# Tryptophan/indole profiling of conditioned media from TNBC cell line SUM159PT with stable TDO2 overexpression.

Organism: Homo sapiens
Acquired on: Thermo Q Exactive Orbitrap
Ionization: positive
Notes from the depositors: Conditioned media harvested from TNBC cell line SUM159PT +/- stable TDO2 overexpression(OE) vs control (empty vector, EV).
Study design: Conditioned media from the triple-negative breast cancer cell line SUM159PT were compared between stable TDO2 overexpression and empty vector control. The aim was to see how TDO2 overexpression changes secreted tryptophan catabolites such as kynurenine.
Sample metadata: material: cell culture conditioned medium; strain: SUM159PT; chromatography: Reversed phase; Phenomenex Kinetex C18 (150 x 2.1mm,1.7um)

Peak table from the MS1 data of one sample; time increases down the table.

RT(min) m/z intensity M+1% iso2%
1.81 68.993 3.3e4 - -
1.81 91.009 3.1e4 - -
1.81 158.154 2.9e4 - -
1.81 156.077 2.7e4 - -
1.81 244.154 2.6e4 - -
1.81 124.956 2.6e4 - -
1.81 100.112 2.6e4 - -
1.81 90.008 2.6e4 - -
1.81 391.284 2.3e4 - -
1.81 129.091 2.2e4 - -
1.81 118.122 2.1e4 - -
1.82 114.073 5.0e5 12 -
1.82 110.522 3.1e5 - -
1.82 120.044 1.8e5 - -
1.82 138.055 1.2e5 - -
1.82 339.141 1.2e5 - -
1.82 280.175 9.0e4 - -
1.82 95.060 8.9e4 - -
1.82 113.060 8.1e4 - -
1.82 130.533 6.4e4 - -
1.82 263.148 6.0e4 - -
1.82 111.016 5.9e4 - -
1.82 153.054 5.0e4 - -
1.82 175.034 4.8e4 - -
1.82 362.217 4.6e4 - -
1.82 224.011 4.4e4 - -
1.82 373.185 4.3e4 - -
1.82 267.042 4.2e4 - -
1.82 157.122 3.4e4 - -
1.82 121.101 3.4e4 - -
1.82 228.232 2.4e4 - -
1.82 223.132 2.3e4 - -
1.82 144.065 2.2e4 - -
1.82 199.169 1.2e5 - -
1.82 219.138 9.8e4 - -
1.82 227.164 5.9e4 - -
1.82 267.157 5.7e4 - -
1.82 213.983 4.7e4 - -
1.82 253.142 4.7e4 - -
1.82 293.135 3.1e4 - -
1.82 134.530 3.1e4 - -
1.82 116.015 2.9e4 - -
1.82 192.174 2.9e4 - -
1.83 187.133 3.9e4 - -
1.83 313.162 2.6e4 - -
1.83 316.211 2.5e4 - -
1.83 103.086 1.8e4 - -
1.83 134.071 1.3e5 - -
1.83 128.107 7.2e4 - -
1.83 186.149 5.9e4 - -
1.83 118.028 2.6e4 - -
1.83 274.164 2.4e4 - -
1.84 309.226 3.2e5 - -
1.84 331.208 2.1e5 - -
1.84 208.096 1.6e5 - -
1.84 133.530 1.1e5 - -
1.84 326.253 8.2e4 - -
1.84 235.132 6.4e4 - -
1.84 383.167 4.4e4 - -
1.84 343.174 3.6e4 - -
1.84 302.196 3.3e4 - -
1.84 202.126 3.0e4 - -
1.84 207.138 3.0e4 - -
1.84 387.200 2.7e4 - -
1.84 297.131 2.4e4 - -
1.84 283.190 1.8e4 - -
1.85 107.070 5.3e5 - -
1.85 212.164 4.3e5 - -
1.85 146.980 2.8e5 - -
1.85 101.071 2.7e5 - -
1.85 230.175 2.7e5 - -
1.85 186.131 2.4e5 - -
1.85 132.035 2.3e5 - -
1.85 239.089 1.9e5 - -
1.85 89.060 1.9e5 - -
1.85 142.123 1.7e5 - -
1.85 252.156 1.7e5 - -
1.85 217.107 1.6e5 - -
1.85 315.264 1.4e5 - -
1.85 180.159 1.3e5 - -
1.85 146.060 1.2e5 - -
1.85 257.135 9.7e4 - -
1.85 209.013 8.7e4 - -
1.85 102.066 8.0e4 - -
1.85 139.112 5.1e4 - -
1.85 217.979 4.9e4 - -
1.85 184.170 4.8e4 - -
1.85 295.226 4.3e4 - -
1.85 179.070 4.3e4 - -
1.85 349.258 4.2e4 - -
1.85 132.056 4.0e4 - -
1.85 239.163 3.9e4 - -
1.85 132.032 3.8e4 - -
1.85 150.091 3.8e4 - -
1.85 111.080 3.2e4 - -
1.85 353.157 2.9e4 - -
1.85 225.148 2.7e4 - -
1.85 260.185 2.7e4 - -
1.85 367.209 2.6e4 - -
1.85 313.237 2.5e4 - -
1.85 687.253 2.5e4 - -
1.85 354.285 2.4e4 - -
1.85 237.110 2.4e4 - -
1.85 299.183 2.3e4 - -
1.85 87.044 2.0e4 - -
1.85 235.169 2.0e4 - -
1.85 274.201 1.9e4 - -
1.85 383.204 1.9e4 - -
1.85 266.172 1.7e4 - -
1.85 177.127 3.3e4 - -
1.85 284.910 2.1e4 - -
1.85 330.227 2.1e4 - -
1.85 784.511 1.8e4 - -
1.86 110.522 1.6e5 - -
1.86 207.159 1.1e5 - -
1.86 211.169 7.5e4 - -
1.86 186.221 6.7e4 - -
1.86 242.174 4.9e4 - -
1.86 251.161 4.5e4 - -
1.86 156.081 3.4e4 - -
1.86 261.016 3.3e4 - -
1.86 153.127 5.9e4 - -
1.86 270.611 5.7e4 - -
1.86 271.611 5.2e4 - -
1.86 226.216 4.1e4 - -
1.86 303.120 3.7e4 - -
1.86 228.120 3.2e4 - -
1.86 84.508 2.2e4 - -
1.86 318.279 1.9e4 - -
1.87 98.984 5.7e5 - -
1.87 149.060 4.8e5 6 -
1.87 140.011 3.2e5 - -
1.87 155.047 3.2e5 - -
1.87 361.200 1.9e5 17 -
1.87 205.060 1.8e5 - -
1.87 127.015 1.1e5 - -
1.87 211.096 9.2e4 - -
1.87 292.124 8.8e4 - -
1.87 441.208 3.8e4 - -
1.87 289.164 3.5e4 - -
1.87 179.064 3.0e4 - -
1.87 333.205 2.3e4 - -
1.87 718.537 2.1e4 - -
1.87 130.123 2.0e4 - -
1.87 216.196 1.6e5 - -
1.87 129.127 1.2e5 - -
1.87 111.117 3.2e4 - -
1.88 222.146 3.7e4 - -
1.88 297.242 1.9e4 - -
1.89 200.164 1.4e5 - -
1.89 180.174 7.2e4 - -
1.89 415.232 6.3e4 - -
1.89 455.224 4.8e4 - -
1.89 450.269 4.6e4 - -
1.89 433.242 3.4e4 - -
1.89 163.148 3.1e4 - -
1.89 730.537 2.1e4 - -
1.89 245.138 1.5e4 - -
1.89 201.148 1.5e4 - -
1.89 151.075 1.4e4 - -
1.89 731.605 1.2e4 - -
1.89 76.039 5.7e5 - -
1.89 301.284 5.5e5 16 -
1.89 786.600 5.4e5 47 24
1.89 266.172 5.2e5 13 -
1.89 171.149 4.8e5 8 -
1.89 832.511 2.7e5 48 -
1.89 856.511 2.5e5 59 23
1.89 105.042 1.8e5 - -
1.89 285.289 1.8e5 - -
1.89 289.248 1.6e5 - -
1.89 808.511 1.5e5 40 16
1.89 355.063 1.5e5 21 -
1.89 198.185 1.3e5 - -
1.89 290.268 1.3e5 - -
1.89 758.568 1.0e5 48 -
1.89 703.574 1.0e5 36 -
1.89 255.206 1.0e5 - -
1.89 151.112 9.9e4 - -
1.89 732.553 9.5e4 52 -
1.89 206.190 8.6e4 - -
1.89 240.232 8.5e4 - -
1.89 811.667 8.4e4 - -
1.89 152.016 8.3e4 - -
1.89 288.289 8.1e4 - -
1.89 389.251 7.3e4 - -
1.89 384.295 7.2e4 - -
1.89 316.284 7.2e4 - -
1.89 91.505 6.9e4 - -
1.89 784.584 5.8e4 - -
1.89 362.217 5.4e4 - -
1.89 367.172 5.4e4 - -
1.89 813.682 5.1e4 45 -
1.89 367.268 4.8e4 - -
1.89 144.138 4.7e4 - -
1.89 768.553 4.1e4 - -
1.89 390.247 3.9e4 - -
1.89 327.179 3.8e4 - -
1.89 181.158 3.8e4 - -
1.89 756.551 3.8e4 54 -
1.89 197.153 3.5e4 - -
1.89 84.508 3.3e4 - -
1.89 783.571 3.1e4 - -
1.89 744.553 3.0e4 52 -
1.89 854.494 3.0e4 - -
1.89 133.063 3.0e4 - -
1.89 746.604 2.9e4 - -
1.89 245.174 2.8e4 - -
1.89 831.498 2.7e4 - -
1.89 343.266 2.6e4 - -
1.89 87.398 2.6e4 - -
1.89 81.617 2.3e4 - -
1.89 444.719 2.3e4 - -
1.89 678.506 2.2e4 - -
1.89 357.245 2.0e4 - -
1.89 247.166 2.0e4 - -
1.89 281.173 2.0e4 - -
1.89 184.073 1.9e4 - -
1.89 245.211 1.9e4 - -
1.89 153.138 1.8e4 - -
1.89 624.350 1.8e4 - -
1.89 344.243 1.7e4 - -
1.89 720.588 1.6e4 - -
1.89 311.221 1.6e4 - -
1.89 360.238 1.6e4 - -
1.89 228.232 1.6e4 - -
1.89 277.201 1.5e4 - -
1.89 320.294 1.5e4 - -
1.89 185.989 1.5e4 - -
1.89 288.216 1.5e4 - -
1.89 281.247 1.5e4 - -
1.89 878.493 1.5e4 - -
1.89 88.112 1.4e4 - -
1.89 689.559 1.4e4 - -
1.89 81.729 1.3e4 - -
1.89 165.091 1.3e4 - -
1.89 705.525 1.3e4 - -
1.90 272.258 1.0e5 - -
1.90 288.253 5.2e4 - -
1.90 706.537 3.2e4 45 -
1.90 239.127 2.2e4 - -
1.90 185.153 1.8e4 - -
1.90 294.227 1.0e4 - -
1.90 267.194 8.6e3 - -
1.90 315.178 4.7e4 - -
1.90 293.195 4.5e4 - -
1.90 812.616 3.3e4 76 -
1.90 227.175 2.3e4 - -
1.90 167.143 1.8e4 - -
1.90 406.337 1.7e4 - -
1.90 104.107 1.6e4 - -
1.90 748.583 1.4e4 - -
1.90 407.755 1.3e4 - -
1.90 286.201 1.3e4 - -
1.90 286.273 1.2e4 - -
1.90 309.205 1.2e4 - -
1.90 267.158 1.1e4 - -
1.90 774.599 1.1e4 - -
1.90 300.217 1.1e4 - -
1.90 780.552 1.1e4 - -
1.91 239.117 1.3e5 22 -
1.91 830.495 4.0e4 - -
1.91 763.600 3.2e4 - -
1.91 704.522 2.7e4 - -
1.91 141.127 2.2e4 - -
1.91 304.284 1.5e4 - -
1.91 785.651 1.2e4 - -
1.91 224.988 8.1e3 - -
1.92 242.284 1.7e4 - -
1.93 230.247 5.4e5 14 -
1.93 423.288 1.8e5 - -
1.93 214.253 8.0e4 14 -
1.93 782.567 4.8e4 - -
1.93 213.109 4.4e4 - -
1.93 257.057 4.0e4 - -
1.93 227.200 3.7e4 - -
1.93 812.671 2.8e4 - -
1.93 254.247 2.8e4 - -
1.93 236.162 2.7e4 - -
1.93 785.587 2.5e4 - -
1.93 84.508 2.4e4 - -
1.93 259.237 2.2e4 - -
1.93 191.128 2.2e4 - -
1.93 215.164 2.1e4 - -
1.93 183.149 1.3e4 - -
1.93 298.201 1.2e4 - -
1.93 161.132 1.1e4 - -
1.93 810.596 9.2e3 - -
1.93 420.763 9.2e3 - -
1.93 701.558 9.1e3 - -
1.93 747.608 8.7e3 - -
1.93 87.510 8.6e3 - -
1.93 354.318 6.9e3 - -
1.93 293.210 6.5e3 - -
1.93 271.190 6.2e3 - -
1.93 214.180 2.0e5 11 -
1.93 228.268 2.1e4 - -
1.93 365.277 1.7e4 - -
1.93 240.195 8.0e3 - -
1.93 815.695 6.1e3 - -
1.94 317.195 3.0e4 - -
1.94 295.226 2.9e4 - -
1.94 339.178 1.6e4 - -
1.94 399.237 7.4e3 - -
1.95 269.258 1.8e5 17 -
1.95 302.305 1.2e5 17 -
1.95 331.247 6.7e4 19 -
1.95 322.186 3.9e4 - -
1.95 299.110 3.8e4 - -
1.95 277.128 3.6e4 - -
1.95 353.229 1.7e4 - -
1.95 313.237 1.7e4 - -
1.95 203.091 1.1e4 - -
1.95 879.496 5.5e3 - -
1.95 318.300 5.3e3 - -
1.96 329.316 2.1e4 - -
1.96 163.112 1.9e4 - -
1.96 181.158 1.3e4 - -
1.96 268.263 1.2e4 - -
1.96 270.315 3.2e4 - -
1.96 225.196 2.6e4 - -
1.96 203.933 4.3e3 - -
1.96 205.086 4.1e3 - -
1.97 136.022 7.6e4 8 -
1.97 149.023 5.7e4 - -
1.97 223.096 2.7e4 - -
1.97 190.050 1.1e4 - -
1.97 340.357 4.4e3 - -
1.97 745.591 4.1e3 - -
1.97 771.572 3.5e3 - -
1.97 282.910 3.4e3 - -
1.98 250.177 8.0e4 14 -
1.98 163.075 6.8e4 - -
1.98 261.109 6.6e4 12 -
1.98 239.127 4.5e4 - -
1.98 273.253 3.9e4 - -
1.98 211.169 3.5e4 - -
1.98 193.159 3.2e4 - -
1.98 229.180 2.2e4 - -
1.98 175.148 2.1e4 - -
1.98 272.221 1.7e4 - -
1.98 81.617 1.5e4 - -
1.98 254.211 1.1e4 - -
1.98 210.185 8.5e3 - -
1.98 84.619 7.9e3 - -
1.98 180.138 5.1e3 - -
1.98 800.615 4.5e3 - -
1.98 251.200 2.7e3 - -
1.98 95.278 2.5e3 - -
1.99 304.299 1.4e5 20 -
1.99 258.279 2.7e4 21 -
2.00 272.258 5.3e4 17 -
2.00 191.164 1.4e4 - -
2.00 233.110 8.9e3 - -
2.00 316.129 3.1e3 - -
2.01 283.238 1.2e4 - -
2.01 256.299 1.0e4 - -
2.01 109.065 3.7e3 - -
2.01 182.154 9.1e4 13 -
2.01 279.093 4.6e4 21 -
2.01 331.247 3.3e4 - -
2.01 104.107 1.7e4 - -
2.01 297.290 1.7e4 24 -
2.01 353.229 9.8e3 - -
2.01 195.174 9.7e3 - -
2.01 177.164 8.1e3 - -
2.01 277.180 7.0e3 - -
2.01 255.206 6.5e3 - -
2.01 87.510 5.6e3 - -
2.01 282.279 5.6e3 - -
2.01 213.185 5.1e3 - -
2.01 838.631 4.8e3 - -
2.01 255.231 4.0e3 - -
2.01 216.196 3.8e3 - -
2.01 95.166 3.0e3 - -
2.01 296.295 3.0e3 - -
2.01 746.563 2.5e3 - -
2.02 330.336 2.7e4 - -
2.02 192.138 2.4e4 - -
2.02 298.346 2.1e4 - -
2.02 305.222 1.6e4 - -
2.02 301.200 7.4e3 - -
2.02 323.183 7.2e3 - -
2.02 353.157 7.1e3 - -
2.02 283.190 6.6e3 - -
2.02 83.069 4.8e3 - -
2.02 383.242 4.4e3 - -
2.02 181.122 4.4e3 - -
2.02 318.227 4.0e3 - -
2.02 230.130 3.7e3 - -
2.02 702.563 3.5e3 - -
2.03 311.185 2.3e4 - -
2.03 304.175 1.8e4 - -
2.03 258.206 4.2e3 - -
2.03 286.310 3.9e3 - -
2.04 409.174 2.7e5 20 -
2.04 404.219 2.1e5 20 -
2.04 84.064 1.4e5 - -
2.04 327.008 8.3e4 13 103
2.04 432.250 6.3e4 - -
